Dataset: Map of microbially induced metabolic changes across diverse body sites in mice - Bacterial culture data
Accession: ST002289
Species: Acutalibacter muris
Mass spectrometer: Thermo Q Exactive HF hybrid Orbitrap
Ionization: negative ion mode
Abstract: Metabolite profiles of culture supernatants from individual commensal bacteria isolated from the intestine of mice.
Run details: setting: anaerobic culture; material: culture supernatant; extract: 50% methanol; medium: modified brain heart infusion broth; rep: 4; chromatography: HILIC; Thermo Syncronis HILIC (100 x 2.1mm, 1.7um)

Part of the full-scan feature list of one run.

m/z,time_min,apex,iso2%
244.970,4.32,2.8e4,-
179.100,4.32,2.6e4,-
151.996,4.32,2.3e4,-
241.972,4.32,2.2e4,-
283.128,4.32,1.7e4,-
394.000,4.32,1.5e4,-
452.151,4.32,1.1e4,-
84.990,4.33,8.7e4,-
244.967,4.33,4.6e4,-
313.091,4.33,3.8e4,-
144.959,4.33,3.0e4,-
89.040,4.33,2.2e4,-
366.013,4.33,2.2e4,-
297.078,4.33,1.7e4,-
207.050,4.33,1.7e4,-
245.077,4.33,1.4e4,-
278.076,4.33,1.1e4,-
180.972,4.34,1.6e4,-
110.933,4.34,1.3e4,-
205.051,4.34,1.2e4,-
121.029,4.35,4.4e4,-
237.039,4.35,3.6e4,-
426.242,4.35,1.2e4,-
367.110,4.35,1.1e4,-
146.045,4.37,8.1e4,-
276.076,4.37,2.5e4,-
329.084,4.37,2.5e4,-
79.957,4.37,2.2e4,-
96.009,4.37,1.1e4,-
277.072,4.38,1.0e5,-
139.003,4.38,8.5e4,-
300.097,4.38,7.3e4,-
336.080,4.38,3.7e4,-
329.006,4.38,3.5e4,-
496.178,4.38,3.5e4,-
259.129,4.38,3.3e4,-
136.862,4.38,3.2e4,-
459.171,4.38,3.1e4,-
454.137,4.38,2.4e4,-
200.055,4.38,1.9e4,-
265.058,4.38,1.8e4,-
173.962,4.38,1.5e4,-
514.187,4.38,1.3e4,-
160.061,4.39,1.0e5,-
297.069,4.39,8.8e4,-
425.239,4.39,7.2e4,-
366.107,4.39,6.7e4,-
314.098,4.39,6.6e4,-
249.807,4.39,5.5e4,-
298.128,4.39,5.1e4,-
372.158,4.39,3.9e4,-
170.045,4.39,3.6e4,-
283.067,4.39,3.2e4,-
287.040,4.39,1.9e4,-
398.090,4.39,1.4e4,-
251.064,4.39,1.3e4,-
341.095,4.39,1.2e4,-
378.186,4.39,1.2e4,-
161.997,4.40,1.8e4,-
229.915,4.40,1.3e4,-
177.040,4.40,1.1e4,-
374.170,4.41,2.3e4,-
135.059,4.41,1.3e4,-
372.095,4.43,4.0e4,-
162.982,4.43,2.3e4,-
220.046,4.43,1.8e4,-
260.020,4.43,1.4e4,-
243.061,4.44,8.1e4,-
203.018,4.44,6.1e4,-
316.897,4.44,5.1e4,-
136.028,4.44,4.9e4,-
92.025,4.44,4.5e4,-
114.055,4.44,3.7e4,-
318.894,4.44,3.2e4,-
168.989,4.44,3.1e4,-
159.869,4.44,2.3e4,-
212.978,4.44,2.2e4,-
171.029,4.44,1.8e4,-
234.955,4.44,1.5e4,-
181.036,4.44,1.4e4,-
291.957,4.44,1.3e4,-
171.007,4.44,1.3e4,-
362.147,4.46,1.1e5,25
411.187,4.46,4.9e4,-
158.045,4.46,2.4e4,-
190.071,4.46,2.2e4,-
226.082,4.46,2.0e4,-
394.158,4.46,1.4e4,-
506.233,4.46,1.4e4,-
227.139,4.46,1.2e4,-
454.082,4.46,1.2e4,-
389.166,4.47,4.4e4,-
568.296,4.47,2.8e4,-
426.095,4.47,1.3e4,-
589.306,4.47,1.1e4,-
348.152,4.47,1.1e4,-
179.100,4.47,1.1e4,-
421.181,4.48,1.0e5,-
277.095,4.48,4.4e4,-
483.244,4.48,2.7e4,-
401.959,4.48,1.5e4,-
243.122,4.48,1.2e4,-
471.207,4.48,1.1e4,-
180.972,4.48,1.1e4,-
144.030,4.49,9.6e4,-
341.043,4.49,1.9e4,-
324.092,4.49,1.4e4,-
159.029,4.50,3.8e4,-
322.103,4.50,3.2e4,-
361.114,4.50,1.6e4,-
312.074,4.50,1.4e4,-
189.931,4.50,1.2e4,-
199.108,4.51,3.4e4,-
332.099,4.51,1.7e4,-
238.128,4.51,1.3e4,-
331.092,4.51,1.1e4,-
298.139,4.51,1.1e4,-
115.020,4.53,2.2e4,-
113.988,4.53,1.6e4,-
250.071,4.53,1.4e4,-
84.990,4.54,9.4e4,-
220.813,4.54,8.8e4,-
157.871,4.54,5.8e4,-
222.810,4.54,2.2e4,-
258.914,4.54,1.5e4,-
136.909,4.54,1.4e4,-
374.129,4.54,1.4e4,-
218.816,4.55,9.6e4,-
157.872,4.55,8.3e4,-
185.949,4.55,6.6e4,-
102.948,4.55,5.7e4,-
249.807,4.55,4.4e4,-
244.849,4.55,3.6e4,-
246.846,4.55,3.4e4,-
267.856,4.55,2.9e4,-
167.836,4.55,1.6e4,-
169.833,4.55,1.4e4,-
180.972,4.55,1.4e4,-
430.028,4.55,1.2e4,-
134.864,4.56,7.5e4,-
339.198,4.56,3.6e4,-
159.869,4.56,2.6e4,-
162.838,4.56,2.4e4,-
180.899,4.56,2.4e4,-
144.943,4.56,1.6e4,-
173.056,4.57,9.4e4,-
134.865,4.57,5.4e4,-
157.036,4.57,3.3e4,-
143.045,4.57,2.0e4,-
416.165,4.57,1.2e4,-
376.113,4.57,1.1e4,-
202.035,4.59,7.4e4,-
113.035,4.59,5.7e4,-
136.861,4.59,1.2e4,-
160.061,4.60,1.2e5,-
341.043,4.60,7.0e4,15
325.183,4.60,6.4e4,-
197.129,4.60,4.3e4,-
151.060,4.60,3.8e4,-
195.811,4.60,3.3e4,-
505.226,4.60,3.2e4,-
299.076,4.60,3.1e4,-
526.223,4.60,2.8e4,-
263.100,4.60,2.1e4,-
331.149,4.60,1.9e4,-
300.101,4.60,1.7e4,-
426.059,4.60,1.2e4,-
194.923,4.60,1.1e4,-
348.116,4.61,6.9e4,-
326.095,4.61,6.9e4,-
401.959,4.61,6.6e4,-
403.956,4.61,5.9e4,37
387.048,4.61,4.6e4,-
242.115,4.61,4.3e4,-
369.030,4.61,3.3e4,-
255.821,4.61,3.1e4,-
325.079,4.61,2.8e4,-
261.087,4.61,2.5e4,-
353.131,4.61,2.1e4,-
188.932,4.61,2.1e4,-
382.046,4.61,1.7e4,-
336.040,4.61,1.7e4,-
396.061,4.61,1.4e4,-
353.083,4.61,1.4e4,-
198.807,4.61,1.3e4,-
196.810,4.61,1.2e4,-
328.186,4.62,9.4e4,-
311.167,4.62,5.6e4,-
249.807,4.62,3.5e4,-
369.114,4.62,3.5e4,-
257.818,4.62,3.4e4,-
192.928,4.62,2.4e4,-
229.938,4.62,1.4e4,-
174.001,4.62,1.1e4,-
273.108,4.62,1.1e4,-
207.918,4.63,3.1e4,-
146.923,4.63,2.9e4,-
101.980,4.63,2.3e4,-
129.975,4.63,2.3e4,-
148.918,4.63,1.3e4,-
138.019,4.63,1.3e4,-
187.860,4.63,1.1e4,-
201.801,4.64,6.5e4,-
193.815,4.64,3.1e4,-
222.829,4.64,2.4e4,-
112.953,4.64,1.1e4,-
128.061,4.65,5.6e4,-
392.142,4.65,4.0e4,-
187.041,4.65,3.6e4,-
208.855,4.65,3.0e4,-
182.092,4.65,2.0e4,-
264.009,4.65,1.5e4,-
115.003,4.66,1.0e5,-
235.032,4.66,5.9e4,-
242.012,4.66,5.1e4,-
285.144,4.66,2.7e4,-
396.011,4.66,2.7e4,-
414.142,4.66,2.4e4,-
229.959,4.66,2.4e4,-
387.139,4.66,2.2e4,-
215.103,4.66,1.6e4,-
302.789,4.66,1.5e4,-
360.176,4.67,7.6e4,-
148.952,4.67,5.9e4,-
245.059,4.67,5.0e4,-
388.186,4.67,4.7e4,-
300.790,4.67,4.5e4,-
121.029,4.67,4.5e4,-
321.172,4.67,3.4e4,-
252.086,4.67,2.8e4,-
294.129,4.67,2.5e4,-
419.155,4.67,2.1e4,-
517.228,4.67,1.8e4,-
374.101,4.67,1.8e4,-
316.150,4.67,1.5e4,-
339.067,4.67,1.4e4,-
256.962,4.67,1.1e4,-
128.025,4.68,5.3e4,-
600.307,4.68,5.3e4,-
128.046,4.68,4.8e4,-
501.200,4.68,4.0e4,-
600.268,4.68,3.5e4,-
61.979,4.68,2.6e4,-
277.139,4.68,2.4e4,-
297.151,4.68,2.0e4,-
473.169,4.68,1.8e4,-
355.993,4.68,1.7e4,-
164.011,4.69,4.7e4,-
61.997,4.69,3.4e4,-
700.378,4.69,3.0e4,-
127.648,4.69,2.7e4,-
128.423,4.69,2.5e4,-
157.930,4.69,1.8e4,-
258.073,4.69,1.5e4,-
128.386,4.69,1.5e4,-
435.153,4.69,1.4e4,-
358.124,4.69,1.3e4,-
186.933,4.69,1.2e4,-
183.969,4.69,1.1e4,-
246.058,4.70,7.8e4,-
539.106,4.70,7.6e4,-
512.208,4.70,6.6e4,-
295.090,4.70,6.1e4,-
310.996,4.70,5.3e4,-
189.039,4.70,4.5e4,-
406.127,4.70,4.4e4,-
287.123,4.70,4.2e4,-
265.076,4.70,3.4e4,-
228.959,4.70,3.1e4,-
459.244,4.70,2.3e4,-
328.053,4.70,2.0e4,-
127.684,4.70,1.9e4,-
175.024,4.70,1.9e4,-
227.936,4.70,1.8e4,-
473.059,4.70,1.8e4,-
124.987,4.70,1.8e4,-
401.166,4.70,1.8e4,-
343.124,4.70,1.7e4,-
185.092,4.70,1.7e4,-
443.176,4.70,1.6e4,-
414.035,4.70,1.6e4,-
446.040,4.70,1.5e4,-
214.127,4.70,1.4e4,-
320.996,4.70,1.1e4,-
232.931,4.71,1.1e5,-
263.079,4.71,1.0e5,-
477.194,4.71,9.3e4,-
355.014,4.71,7.8e4,-
228.100,4.71,7.5e4,-
282.977,4.71,6.3e4,-
229.936,4.71,5.7e4,-
394.100,4.71,4.6e4,-
456.069,4.71,3.4e4,-
357.142,4.71,3.1e4,-
269.939,4.71,2.6e4,-
456.209,4.71,2.3e4,-
334.100,4.71,2.2e4,-
368.030,4.71,2.2e4,-
128.434,4.71,2.2e4,-
322.025,4.71,2.2e4,-
529.150,4.71,2.1e4,-
127.654,4.71,2.1e4,-
124.991,4.71,2.0e4,-
228.962,4.71,2.0e4,-
128.417,4.71,2.0e4,-
139.006,4.71,1.7e4,-
124.954,4.71,1.6e4,-
521.251,4.71,1.6e4,-
169.958,4.71,1.6e4,-
100.040,4.71,1.6e4,-
639.333,4.71,1.3e4,-
328.028,4.71,1.3e4,-
82.954,4.71,1.2e4,-
154.998,4.71,1.2e4,-
339.999,4.71,1.2e4,-
327.027,4.72,1.0e5,-
699.375,4.72,8.0e4,-
317.116,4.72,6.3e4,-
293.141,4.72,6.3e4,-
373.991,4.72,4.4e4,-
85.999,4.72,4.3e4,-
265.110,4.72,4.2e4,-
201.039,4.72,3.5e4,-
246.933,4.72,3.2e4,-
390.868,4.72,2.8e4,-
269.962,4.72,2.7e4,-
318.998,4.72,2.6e4,-
505.192,4.72,2.6e4,-
285.061,4.72,2.1e4,-
245.061,4.72,2.0e4,-
127.637,4.72,2.0e4,-
364.036,4.72,1.9e4,-
166.008,4.72,1.9e4,-
217.930,4.72,1.8e4,-
444.033,4.72,1.6e4,-
191.972,4.72,1.5e4,-
336.949,4.72,1.4e4,-
311.063,4.72,1.3e4,-
280.055,4.72,1.3e4,-
166.022,4.72,1.3e4,-
213.123,4.73,1.0e5,-
191.030,4.73,4.3e4,-
375.129,4.73,3.3e4,-
246.087,4.73,3.1e4,-
146.923,4.73,2.8e4,-
227.066,4.73,2.6e4,-
188.941,4.73,2.5e4,-
210.957,4.73,2.3e4,-
174.040,4.73,2.3e4,-
199.108,4.73,2.2e4,-
351.999,4.73,1.5e4,-
151.947,4.73,1.4e4,-
127.654,4.73,1.4e4,-
156.029,4.73,1.1e4,-
406.123,4.74,8.3e4,-
128.062,4.74,7.0e4,-
260.113,4.74,5.4e4,-
312.996,4.74,5.0e4,-
430.082,4.74,5.0e4,-
128.042,4.74,4.9e4,-
229.959,4.74,4.4e4,-
301.139,4.74,3.5e4,-
346.972,4.74,3.0e4,-
216.050,4.74,2.4e4,-
606.319,4.74,2.0e4,-
442.171,4.74,1.8e4,-
178.050,4.74,1.5e4,-
244.949,4.74,1.4e4,-
591.062,4.74,1.3e4,-
129.936,4.74,1.3e4,-
428.105,4.74,1.2e4,-
225.964,4.74,1.2e4,-
446.056,4.74,1.1e4,-
423.223,4.75,4.6e4,-
228.986,4.75,4.0e4,-
219.062,4.75,2.6e4,-
378.983,4.75,1.4e4,-
128.387,4.75,1.4e4,-
348.969,4.75,1.2e4,-
266.967,4.75,1.2e4,-
197.042,4.76,1.0e5,-
374.170,4.76,7.5e4,-
128.025,4.76,5.8e4,-
197.025,4.76,5.1e4,-
128.023,4.76,4.6e4,-
128.047,4.76,4.4e4,-
187.990,4.76,3.8e4,-
276.076,4.76,3.8e4,-
180.052,4.76,3.3e4,-
261.958,4.76,3.0e4,-
295.946,4.76,2.7e4,-
297.078,4.76,2.5e4,-
323.880,4.76,2.5e4,-
307.996,4.76,2.3e4,-
503.212,4.76,2.2e4,-
267.952,4.76,2.0e4,-
107.036,4.76,1.7e4,-
564.164,4.76,1.6e4,-
334.998,4.76,1.6e4,-
551.212,4.76,1.2e4,-
